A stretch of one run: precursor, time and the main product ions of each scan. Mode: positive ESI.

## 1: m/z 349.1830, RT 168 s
349.1824 | 999

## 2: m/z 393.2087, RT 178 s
393.2092 | 999

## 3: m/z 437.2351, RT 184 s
437.2352 | 999

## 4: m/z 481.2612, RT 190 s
481.2616 | 999; 481.4630 | 13

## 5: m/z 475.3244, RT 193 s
322.2497 | 26; 435.3320 | 16; 453.3405 | 20; 475.3248 | 999

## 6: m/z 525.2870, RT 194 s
322.2497 | 28; 475.3221 | 26; 525.2873 | 999

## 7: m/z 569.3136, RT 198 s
569.3137 | 999

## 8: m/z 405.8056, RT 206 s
209.1644 | 999

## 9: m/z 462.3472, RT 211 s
228.1599 | 999; 452.3587 | 408

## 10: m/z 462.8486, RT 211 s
228.1599 | 999; 452.3587 | 408

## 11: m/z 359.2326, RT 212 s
228.1561 | 999; 247.1113 | 937; 265.1217 | 912; 342.1858 | 968

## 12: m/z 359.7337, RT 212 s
228.1561 | 999; 247.1113 | 937; 265.1217 | 911; 342.1858 | 968

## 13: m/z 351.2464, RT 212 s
96.0807 | 373; 209.1647 | 999; 227.1755 | 460; 228.1561 | 258; 228.1595 | 233; 247.1113 | 242; 265.1217 | 236; 342.1858 | 250; 344.2174 | 194

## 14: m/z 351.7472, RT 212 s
228.1561 | 999; 247.1113 | 937; 265.1217 | 912; 342.1858 | 968; 344.2174 | 752

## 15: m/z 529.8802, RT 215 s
227.1753 | 547; 322.2490 | 999; 339.2751 | 499; 340.2588 | 496; 452.3588 | 543

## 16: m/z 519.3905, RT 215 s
227.1753 | 547; 322.2490 | 999; 339.2751 | 499; 340.2588 | 496; 452.3588 | 543

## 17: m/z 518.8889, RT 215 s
227.1753 | 547; 322.2490 | 999; 339.2751 | 499; 340.2588 | 496; 452.3588 | 543

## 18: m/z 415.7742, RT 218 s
228.1566 | 702; 237.1446 | 868; 247.1107 | 412; 249.1436 | 376; 251.1330 | 277; 264.1402 | 414; 265.1227 | 966; 293.6859 | 559; 342.1843 | 406; 343.2343 | 261; 350.2260 | 235; 360.1962 | 999; 361.1935 | 273; 377.2233 | 410; 378.2068 | 797; 406.7694 | 486; 407.2702 | 191; 415.7747 | 821

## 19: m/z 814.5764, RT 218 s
661.5014 | 11; 679.5123 | 5; 774.5840 | 49; 792.5954 | 170; 814.5766 | 999

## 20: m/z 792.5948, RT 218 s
322.2480 | 11; 435.3341 | 16; 548.4180 | 24; 661.5014 | 66; 679.5123 | 31; 761.5179 | 12; 774.5840 | 288; 792.5954 | 999

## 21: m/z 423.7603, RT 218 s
228.1566 | 594; 237.1446 | 735; 247.1107 | 348; 249.1436 | 318; 251.1330 | 234; 264.1402 | 350; 265.1227 | 817; 293.6859 | 473; 326.2083 | 221; 342.1843 | 343; 343.2343 | 221; 344.2188 | 999; 350.2260 | 199; 360.1962 | 845; 361.1935 | 231; 376.1664 | 185; 377.2233 | 347; 378.2068 | 674; 406.7694 | 411; 407.2702 | 162; 415.7747 | 694; 416.2747 | 309

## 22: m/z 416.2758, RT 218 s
228.1566 | 702; 237.1446 | 868; 247.1107 | 412; 249.1436 | 376; 251.1330 | 277; 264.1402 | 414; 265.1227 | 966; 293.6859 | 559; 342.1843 | 406; 343.2343 | 261; 350.2260 | 235; 360.1962 | 999; 361.1935 | 273; 377.2233 | 410; 378.2068 | 797; 406.7694 | 486; 407.2702 | 191; 416.2747 | 365

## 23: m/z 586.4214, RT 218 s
209.1646 | 521; 226.1920 | 246; 228.1590 | 437; 322.2479 | 705; 341.2434 | 390; 452.3592 | 304; 454.3377 | 216; 473.3403 | 113; 521.3716 | 268; 521.8732 | 135; 529.8831 | 336; 530.3776 | 217; 548.4179 | 187; 565.4439 | 499; 566.4291 | 592; 577.4204 | 224; 577.9098 | 212; 586.4239 | 999

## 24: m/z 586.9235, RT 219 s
209.1646 | 739; 226.1920 | 349; 228.1590 | 620; 322.2479 | 999; 341.2434 | 553; 452.3592 | 431; 454.3377 | 307; 473.3403 | 160; 521.3716 | 380; 521.8732 | 192; 529.8831 | 477; 530.3776 | 307; 548.4179 | 265; 565.4439 | 707; 566.4291 | 839; 577.4204 | 317; 577.9098 | 300; 586.9268 | 731

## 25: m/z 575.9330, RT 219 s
209.1646 | 739; 226.1920 | 349; 228.1590 | 620; 322.2479 | 999; 341.2434 | 554; 452.3592 | 431; 454.3377 | 307; 473.3403 | 160; 521.3716 | 380; 521.8732 | 191; 529.8831 | 477; 530.3776 | 307; 548.4179 | 265; 565.4439 | 707; 566.4291 | 839

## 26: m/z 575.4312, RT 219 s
209.1646 | 739; 226.1920 | 349; 228.1590 | 620; 322.2479 | 999; 341.2434 | 554; 452.3592 | 431; 454.3377 | 307; 473.3403 | 160; 521.3716 | 380; 521.8732 | 191; 529.8831 | 477; 530.3776 | 307; 548.4179 | 265; 565.4439 | 707; 566.4291 | 839

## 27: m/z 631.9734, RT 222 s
228.1594 | 764; 475.3248 | 999; 475.8251 | 484; 586.4229 | 312

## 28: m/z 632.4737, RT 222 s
228.1594 | 764; 475.3248 | 999; 475.8251 | 484; 586.4229 | 312

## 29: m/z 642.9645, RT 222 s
228.1594 | 434; 341.2451 | 388; 475.3248 | 567; 475.8251 | 275; 586.4229 | 177; 633.4682 | 50; 633.9549 | 145; 634.4544 | 97; 642.9652 | 999

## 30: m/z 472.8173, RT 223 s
237.1443 | 384; 265.1223 | 292; 293.6868 | 604; 294.1856 | 197; 350.2266 | 235; 378.2078 | 410; 406.7707 | 185; 463.3125 | 378; 463.8127 | 228; 464.3315 | 152; 472.8178 | 999

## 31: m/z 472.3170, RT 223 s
237.1443 | 191; 265.1223 | 146; 293.6868 | 301; 294.1856 | 98; 350.2266 | 117; 378.2078 | 205; 406.7707 | 92; 463.3125 | 189; 463.8127 | 114; 464.3315 | 76; 472.3158 | 999

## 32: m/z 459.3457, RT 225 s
340.2606 | 999

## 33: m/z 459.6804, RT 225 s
340.2606 | 999

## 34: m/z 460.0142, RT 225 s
340.2606 | 999

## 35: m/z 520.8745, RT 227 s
114.0915 | 737; 209.1647 | 933; 226.1925 | 355; 227.1758 | 408; 322.2493 | 999; 339.2754 | 391; 340.2604 | 344; 341.2441 | 471; 453.3461 | 421

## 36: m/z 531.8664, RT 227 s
114.0915 | 459; 209.1647 | 581; 226.1925 | 221; 227.1758 | 255; 228.1601 | 539; 322.2493 | 623; 339.2754 | 244; 340.2604 | 215; 341.2441 | 294; 434.3492 | 150; 435.3335 | 389; 436.3281 | 193; 452.3592 | 303; 453.3461 | 262; 454.3284 | 159; 531.8663 | 999

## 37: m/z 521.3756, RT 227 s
114.0915 | 737; 209.1647 | 933; 226.1925 | 355; 227.1758 | 408; 322.2493 | 999; 339.2754 | 391; 340.2604 | 344; 341.2441 | 471; 453.3461 | 421

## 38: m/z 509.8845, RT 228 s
114.0915 | 737; 209.1647 | 933; 226.1925 | 355; 227.1758 | 408; 322.2493 | 999; 339.2754 | 391; 340.2604 | 344; 341.2441 | 471; 435.3335 | 624; 436.3281 | 309; 453.3461 | 421

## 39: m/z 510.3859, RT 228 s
114.0915 | 737; 209.1647 | 933; 226.1925 | 355; 227.1758 | 408; 322.2493 | 999; 339.2754 | 391; 340.2604 | 344; 341.2441 | 471; 435.3335 | 624; 436.3281 | 309; 453.3461 | 421

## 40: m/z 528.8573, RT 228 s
519.8526 | 128; 520.3567 | 77; 528.8586 | 999

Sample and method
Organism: Bacillus
Instrument: Waters Vion IMS QTof
This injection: strain: Bacillus phylogenetic group B2; material: fermentation broth supernatant; extract: ethyl acetate; chromatography: Reversed phase; ACQUITY UPLC BEH C18 (50 x 2.1mm,1.7um)
Dataset: Metabolomics and Molecular Networking-Guided Screening of Bacillus-Derived Bioactive Compounds Against a Highly Lethal Vibrio Species
Accession: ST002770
